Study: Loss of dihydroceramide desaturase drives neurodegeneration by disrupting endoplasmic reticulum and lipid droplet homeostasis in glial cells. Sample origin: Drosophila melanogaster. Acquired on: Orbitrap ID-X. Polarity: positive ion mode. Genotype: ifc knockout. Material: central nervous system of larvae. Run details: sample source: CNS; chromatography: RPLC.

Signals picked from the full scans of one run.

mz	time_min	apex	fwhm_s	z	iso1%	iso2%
806.492	15.56	1.4e5	9	-	-	-
879.524	15.56	1.2e5	7	2	64	-
972.481	15.56	1.2e5	8	-	-	-
778.545	15.56	1.1e5	5	-	-	-
910.509	15.56	1.0e5	9	1	47	-
891.277	15.56	1.0e5	6	1	87	52
1236.827	15.56	8.4e4	3	-	-	-
1148.339	15.56	8.0e4	4	2	181	-
882.279	15.56	8.0e4	4	-	-	-
614.484	15.56	7.0e4	7	-	-	-
478.438	15.56	5.7e4	4	-	-	-
868.533	15.56	5.5e4	8	1	86	-
1172.803	15.56	5.3e4	4	2	96	-
863.648	15.56	4.9e4	7	-	-	-
1132.477	15.56	4.9e4	10	-	-	-
1202.321	15.56	4.8e4	6	-	-	-
1244.811	15.56	3.8e4	3	-	-	-
978.496	15.56	2.6e5	10	-	-	-
877.262	15.56	2.0e5	6	-	-	-
934.533	15.56	1.3e5	8	-	-	-
861.696	15.56	8.7e4	5	-	-	-
831.658	15.56	8.4e4	6	-	-	-
758.655	15.56	7.7e4	6	-	-	-
628.213	15.56	6.4e4	5	-	-	-
980.503	15.56	4.7e4	6	-	-	-
760.611	15.56	4.1e4	5	-	-	-
352.935	15.56	3.9e4	6	-	-	-
848.538	15.57	2.8e5	10	-	-	-
866.532	15.57	1.9e5	11	-	-	-
728.522	15.57	1.1e5	6	-	-	-
994.463	15.57	8.1e4	9	-	-	-
808.589	15.57	7.0e4	8	-	-	-
1001.482	15.57	6.1e4	9	-	-	-
1247.816	15.57	6.0e4	7	2	123	-
888.009	15.57	5.6e4	6	-	-	-
805.615	15.57	5.0e4	6	-	-	-
900.504	15.57	4.2e4	5	-	-	-
788.067	15.57	3.8e4	4	-	-	-
881.281	15.57	1.4e5	6	-	-	-
859.512	15.57	1.0e5	8	1	43	-
1154.459	15.57	5.6e4	9	-	-	-
939.495	15.57	3.9e4	2	-	-	-
716.522	15.58	6.7e4	8	-	-	-
786.515	15.58	4.9e4	8	-	-	-
819.631	15.58	4.5e4	4	-	-	-
887.507	15.59	5.5e4	9	1	79	-
867.535	15.59	5.3e4	9	-	-	-
979.500	15.59	1.5e5	9	-	-	-
787.566	15.59	6.7e4	5	-	-	-
916.526	15.59	6.3e4	9	-	-	-
878.523	15.59	4.8e4	6	-	-	-
418.881	15.59	4.7e4	4	-	-	-
396.899	15.59	4.1e4	7	-	-	-
720.554	15.60	8.6e4	9	-	-	-
880.619	15.60	4.5e4	2	-	-	-
766.531	15.60	4.0e4	4	-	-	-
880.527	15.60	4.7e4	10	-	-	-
864.640	15.62	1.9e5	6	1	56	17
1000.478	15.62	1.1e5	12	-	-	-
242.917	15.62	7.3e4	5	-	-	-
950.506	15.62	5.1e4	9	-	-	-
493.353	15.62	4.2e4	6	-	-	-
887.626	15.63	5.3e4	2	-	-	-
759.520	15.63	4.4e4	3	-	-	-
787.065	15.63	4.1e4	9	-	-	-
886.622	15.64	5.5e4	6	-	-	-
537.380	15.64	3.9e4	7	-	-	-
1034.797	15.65	8.5e4	7	-	-	-
1030.452	15.66	5.4e4	5	-	-	-
1024.437	15.66	4.2e4	4	-	-	-
522.597	15.67	2.0e5	14	1	39	-
517.903	15.67	7.4e4	5	2	83	-
705.519	15.67	3.8e4	7	-	-	-
986.489	15.67	1.8e5	7	1	50	21
1008.470	15.67	1.1e5	4	-	-	-
848.474	15.67	9.1e4	10	1	48	-
793.031	15.67	5.2e4	4	-	-	-
854.489	15.68	6.0e4	7	1	50	-
758.528	15.69	2.2e5	4	1	41	-
706.562	15.69	6.8e4	4	-	-	-
1470.050	15.69	4.4e4	6	1	122	-
543.341	15.69	4.0e4	3	-	-	-
1035.800	15.69	8.0e4	6	-	-	-
718.538	15.69	7.5e4	8	1	50	-
1451.076	15.69	7.3e4	6	-	-	-
891.670	15.69	5.6e4	5	-	-	-
584.473	15.69	4.2e4	13	-	-	-
1152.272	15.69	3.9e4	4	-	-	-
862.636	15.69	3.8e4	5	-	-	-
889.664	15.70	2.4e5	6	-	-	-
826.492	15.70	2.3e5	7	-	-	-
851.635	15.70	1.9e5	5	1	43	-
876.652	15.70	1.3e5	6	-	-	-
210.134	15.70	1.1e5	9	-	-	-
1216.770	15.70	1.1e5	7	-	-	-
840.655	15.70	8.3e4	5	-	-	-
1267.878	15.70	7.7e4	5	-	-	-
828.497	15.70	5.6e4	7	-	-	-
203.081	15.70	4.9e4	3	-	-	-
197.138	15.70	4.7e4	6	-	-	-
964.507	15.70	1.8e5	8	1	57	-
1489.535	15.70	9.7e4	4	-	-	-
789.503	15.70	7.1e4	4	-	-	-
1155.775	15.70	4.7e4	2	-	-	-
300.228	15.70	4.3e4	2	-	-	-
845.601	15.71	8.1e4	5	-	-	-
1231.742	15.71	7.5e4	5	-	-	-
1478.543	15.72	1.1e5	3	1	54	-
827.495	15.72	9.9e4	9	-	-	-
1282.896	15.72	9.6e4	6	-	-	-
756.554	15.72	9.5e4	6	-	-	-
1266.875	15.72	8.1e4	5	-	-	-
197.135	15.72	5.4e4	6	-	-	-
861.632	15.72	4.9e4	7	-	-	-
1186.781	15.72	4.2e4	9	-	-	-
875.648	15.72	2.7e5	6	-	-	-
792.630	15.72	2.4e5	6	-	-	-
890.667	15.72	1.3e5	6	-	-	-
1294.906	15.72	1.2e5	4	1	87	43
877.655	15.72	5.3e4	6	-	-	-
1072.833	15.72	4.6e4	4	-	-	-
749.532	15.72	4.2e4	6	-	-	-
1490.036	15.73	6.9e4	5	2	104	-
771.514	15.73	4.3e4	6	-	-	-
715.498	15.73	4.2e4	6	-	-	-
1280.890	15.74	2.7e5	5	1	94	-
747.573	15.74	2.4e5	9	-	-	-
1401.987	15.74	2.1e5	6	1	82	38
776.591	15.74	8.0e4	8	-	-	-
691.474	15.74	7.3e4	8	-	-	-
1232.745	15.74	7.0e4	6	-	-	-
1217.774	15.74	5.8e4	6	-	-	-
1268.881	15.74	4.7e4	6	-	-	-
766.559	15.74	2.0e5	6	1	51	-
774.459	15.74	1.4e5	7	1	50	-
1215.767	15.74	1.2e5	6	-	-	-
694.519	15.74	1.1e5	6	-	-	-
577.519	15.74	9.7e4	6	1	42	-
734.544	15.74	7.5e4	4	-	-	-
1423.969	15.74	5.6e4	5	-	-	-
651.567	15.74	4.7e4	3	-	-	-
1462.498	15.74	4.1e4	3	-	-	-
758.482	15.74	4.0e4	5	-	-	-
1103.749	15.74	4.0e4	4	-	-	-
1489.032	15.74	3.9e4	5	-	-	-
772.585	15.75	1.8e5	5	1	54	19
728.462	15.75	1.0e5	7	1	44	-
706.598	15.75	9.8e4	5	-	-	-
763.596	15.75	8.6e4	6	1	65	-
794.591	15.75	7.0e4	6	1	70	-
757.552	15.75	6.8e4	5	-	-	-
793.633	15.75	6.2e4	7	-	-	-
1451.507	15.75	4.9e4	6	2	103	-
1114.740	15.75	4.2e4	5	-	-	-
866.471	15.75	1.9e5	9	-	-	-
721.558	15.76	3.9e4	10	-	-	-
796.441	15.77	8.8e4	7	-	-	-
867.474	15.77	8.0e4	9	-	-	-
707.601	15.77	5.4e4	4	-	-	-
720.614	15.77	5.3e4	4	-	-	-
911.468	15.77	4.2e4	3	-	-	-
730.538	15.78	2.8e5	2	1	49	-
618.512	15.78	2.7e5	2	1	48	-
632.529	15.78	1.8e5	2	-	-	-
575.445	15.78	1.7e5	2	-	-	-
460.269	15.78	1.4e5	45	-	-	-
589.461	15.78	1.1e5	3	-	-	-
720.554	15.78	8.2e4	6	-	-	-
926.400	15.78	5.4e4	6	1	35	-
1424.972	15.78	4.6e4	6	-	-	-
917.485	15.78	4.3e4	5	-	-	-
813.431	15.79	4.4e4	9	1	44	-
888.452	15.79	1.9e5	8	1	47	15
802.458	15.79	5.8e4	9	-	-	-
904.419	15.79	4.5e4	10	-	-	-
1009.474	15.79	4.3e4	5	-	-	-
910.435	15.80	1.1e5	7	1	45	-
819.448	15.80	8.6e4	7	1	50	-
1474.082	15.80	8.0e4	11	-	-	-
791.449	15.80	4.9e4	8	-	-	-
1476.090	15.80	4.8e4	6	-	-	-
461.273	15.80	4.8e4	14	-	-	-
750.445	15.80	4.2e4	6	1	47	-
932.416	15.80	6.8e4	5	1	41	-
797.466	15.81	6.1e4	8	-	-	-
728.522	15.81	5.2e4	7	1	63	-
242.917	15.82	6.5e4	6	-	-	-
802.559	15.82	4.6e4	6	-	-	-
954.398	15.82	3.9e4	5	-	-	-
770.614	15.82	1.3e5	5	1	49	-
220.935	15.82	9.3e4	7	-	-	-
1475.086	15.82	7.5e4	6	-	-	-
891.544	15.83	9.2e4	5	1	83	-
868.537	15.83	4.1e4	5	1	47	-
982.530	15.84	1.0e5	6	1	50	19
1004.512	15.84	6.1e4	4	1	43	-
658.510	15.84	5.1e4	6	-	-	-
874.554	15.85	4.9e4	6	-	-	-
418.881	15.85	4.4e4	5	-	-	-
864.525	15.86	4.1e4	8	-	-	-
